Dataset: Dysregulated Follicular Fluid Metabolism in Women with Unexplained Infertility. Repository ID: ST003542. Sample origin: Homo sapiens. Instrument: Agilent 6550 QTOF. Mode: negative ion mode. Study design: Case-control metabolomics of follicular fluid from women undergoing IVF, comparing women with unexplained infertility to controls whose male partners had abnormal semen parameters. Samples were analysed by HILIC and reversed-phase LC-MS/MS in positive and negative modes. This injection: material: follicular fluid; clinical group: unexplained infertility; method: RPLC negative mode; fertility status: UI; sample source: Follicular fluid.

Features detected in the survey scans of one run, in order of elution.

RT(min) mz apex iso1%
12.18 925.6499 1.9e3 -
12.28 217.0290 3.0e3 -
12.28 915.6227 2.7e3 -
12.28 262.0330 2.7e3 -
12.28 204.0136 2.5e3 -
12.28 875.6669 1.9e3 -
12.36 159.0042 3.8e3 -
12.36 205.0072 3.8e3 -
12.36 964.7599 3.4e3 -
12.46 490.9942 2.5e3 -
12.46 935.0195 1.6e3 -
12.55 917.6319 3.2e3 -
12.55 268.9933 3.1e3 -
12.55 785.6429 2.7e3 -
12.55 218.9836 2.3e3 -
12.64 905.5895 6.0e3 58
12.64 912.6433 2.5e3 -
12.64 911.6251 2.4e3 -
12.71 863.6599 3.4e3 -
12.71 881.5735 3.2e3 -
12.71 715.0126 2.9e3 -
12.71 196.9967 2.5e3 -
12.71 229.0023 2.4e3 -
12.71 895.5915 1.9e3 -
12.89 893.5914 2.5e3 -
12.89 366.0670 2.4e3 -
12.96 272.9908 4.2e3 -
12.96 423.3203 3.1e3 -
13.04 354.9930 5.4e3 -
13.04 965.5576 3.5e3 -
13.04 967.5622 3.4e3 -
13.04 748.5404 2.9e3 -
13.04 250.9917 2.9e3 -
13.04 717.0129 2.7e3 -
13.04 569.3566 2.0e3 -
13.12 386.9995 4.1e3 -
13.12 220.9998 2.5e3 -
13.12 544.8358 2.3e3 -
13.21 234.9942 3.4e3 -
13.21 217.0092 2.6e3 -
13.29 218.9896 3.7e3 -
13.29 927.0145 2.1e3 -
13.38 352.9910 5.0e3 -
13.38 278.9850 4.6e3 -
13.38 542.8388 3.0e3 -
13.38 899.0156 2.3e3 -
13.38 919.0144 2.0e3 -
13.46 367.2582 2.5e3 -
13.46 735.5106 2.3e3 -
13.55 917.0172 2.4e3 -
13.63 267.0026 4.9e3 -
13.63 314.9881 4.9e3 -
13.63 268.9940 4.3e3 -
13.72 256.9905 3.2e3 -
13.80 246.9938 5.8e3 -
13.80 766.5320 5.0e3 -
13.80 223.0149 2.4e3 -
13.80 203.7946 2.3e3 -
13.80 915.0142 2.2e3 -
13.89 348.9939 4.7e3 -
13.97 282.9963 4.3e3 -
13.97 206.9934 3.2e3 -
13.97 188.9947 2.8e3 -
14.07 851.4855 4.0e3 -
14.07 238.9898 2.9e3 -
14.15 935.0165 2.3e3 -
14.24 278.9889 4.9e3 -
14.24 768.5318 3.4e3 -
14.24 778.5435 2.5e3 -
14.32 222.9945 4.0e3 -
14.32 909.0175 2.5e3 -
14.32 919.0145 2.4e3 -
14.41 874.4783 3.8e3 58
14.50 328.9908 4.9e3 -
14.50 927.0162 2.4e3 -
14.59 191.0140 5.1e3 -
14.59 880.5134 4.2e3 -
14.59 824.5565 3.3e3 -
14.59 238.9942 2.8e3 -
14.59 141.8650 2.3e3 -
14.68 282.9773 5.7e3 -
14.68 174.9956 2.9e3 -
14.68 938.4665 2.4e3 -
14.76 876.4834 4.3e3 -
14.76 230.9984 4.1e3 -
14.76 853.4831 3.3e3 -
14.76 417.0644 3.0e3 -
14.76 744.5425 2.9e3 -
14.76 743.5320 2.7e3 -
14.76 544.8358 2.6e3 -
14.76 933.0157 2.3e3 -
14.76 923.0164 2.2e3 -
14.84 856.5862 5.1e3 52
14.84 848.5692 4.3e3 -
14.94 878.5066 6.4e3 -
14.94 282.9833 6.3e3 -
14.94 320.9912 4.7e3 -
14.94 800.5251 2.8e3 -
14.94 929.0155 2.3e3 -
14.94 955.0172 2.2e3 -
15.02 852.5612 4.4e3 49
15.02 241.0038 4.1e3 -
15.02 196.9980 3.3e3 -
15.02 196.9815 3.3e3 -
15.02 910.4398 3.1e3 -
15.02 888.5376 2.1e3 -
15.12 299.0078 4.1e3 -
15.12 770.5537 3.3e3 -
15.12 898.4787 2.4e3 -
15.12 900.4810 2.4e3 -
15.20 868.5508 6.2e3 54
15.29 244.9804 5.6e3 -
15.29 244.9970 4.3e3 -
15.29 198.9936 3.9e3 -
15.29 877.4886 2.2e3 -
15.38 298.9872 6.1e3 -
15.38 855.5749 5.8e3 -
15.38 832.5892 4.4e3 -
15.38 902.5049 3.8e3 -
15.38 879.5129 3.3e3 -
15.38 806.5632 2.8e3 -
15.38 912.4493 2.4e3 -
15.38 790.5256 2.1e3 -
15.47 601.5189 6.1e3 41
15.47 829.5659 5.6e3 -
15.47 424.9946 5.0e3 -
15.47 458.9963 4.3e3 -
15.47 158.9832 2.4e3 -
15.47 939.0148 2.1e3 -
15.56 392.9917 5.6e3 -
15.56 268.9909 5.3e3 -
15.56 506.9981 4.6e3 -
15.56 904.5112 2.9e3 -
15.65 280.9896 5.7e3 -
15.65 310.9921 5.1e3 -
15.65 466.9955 4.7e3 -
15.65 553.0005 4.0e3 -
15.65 797.5297 3.9e3 -
15.65 936.4583 2.4e3 -
15.73 524.9977 4.4e3 -
15.82 196.9813 4.0e3 -
15.82 112.9828 4.0e3 -
15.82 196.9974 3.1e3 -
15.91 222.9960 4.3e3 -
15.91 206.9930 3.2e3 -
15.91 908.4379 2.6e3 -
15.91 223.0157 2.4e3 -
15.91 943.0163 2.3e3 -
16.00 154.9237 2.7e3 -
16.00 907.5901 2.6e3 -
16.18 905.5840 2.5e3 -
16.26 270.9967 3.4e3 -
16.26 132.8831 3.0e3 -
16.36 130.8858 6.4e3 -
16.36 167.0159 3.0e3 -
16.43 161.8403 4.3e3 -
16.43 168.8301 3.6e3 -
16.54 170.8295 4.4e3 -
16.54 271.8300 3.1e3 -
16.54 269.8336 3.0e3 -
16.61 246.9909 5.4e3 -
16.61 258.9919 5.3e3 -
16.61 833.6060 2.9e3 -
16.61 744.5425 2.3e3 -
16.61 800.5272 2.1e3 -
16.70 542.9994 6.5e3 -
16.70 526.9994 6.4e3 -
16.70 288.9949 6.4e3 -
16.70 633.0046 6.4e3 -
16.70 597.0025 6.4e3 -
16.70 647.0051 6.3e3 -
16.70 577.0020 6.3e3 -
16.70 609.0036 6.3e3 -
16.70 557.0003 6.2e3 -
16.70 629.0044 6.2e3 -
16.70 655.0020 6.2e3 -
16.70 651.0060 6.1e3 -
16.70 166.9899 6.1e3 -
16.70 190.9906 6.1e3 -
16.70 645.0043 6.1e3 -
16.70 719.0060 6.1e3 -
16.70 476.9987 6.1e3 -
16.70 733.0080 6.0e3 -
16.70 566.9997 6.0e3 -
16.70 595.0023 6.0e3 -
16.70 538.9984 5.9e3 -
16.70 687.0049 5.9e3 -
16.70 579.0020 5.9e3 -
16.70 679.0054 5.9e3 -
16.70 534.9990 5.8e3 -
16.70 779.0078 5.8e3 -
16.70 683.0063 5.8e3 -
16.70 697.0062 5.8e3 -
16.70 751.0076 5.8e3 -
16.70 801.0083 5.8e3 -
16.70 631.0024 5.8e3 -
16.70 210.9943 5.8e3 -
16.70 695.0060 5.7e3 -
16.70 659.0052 5.7e3 -
16.70 584.9994 5.7e3 -
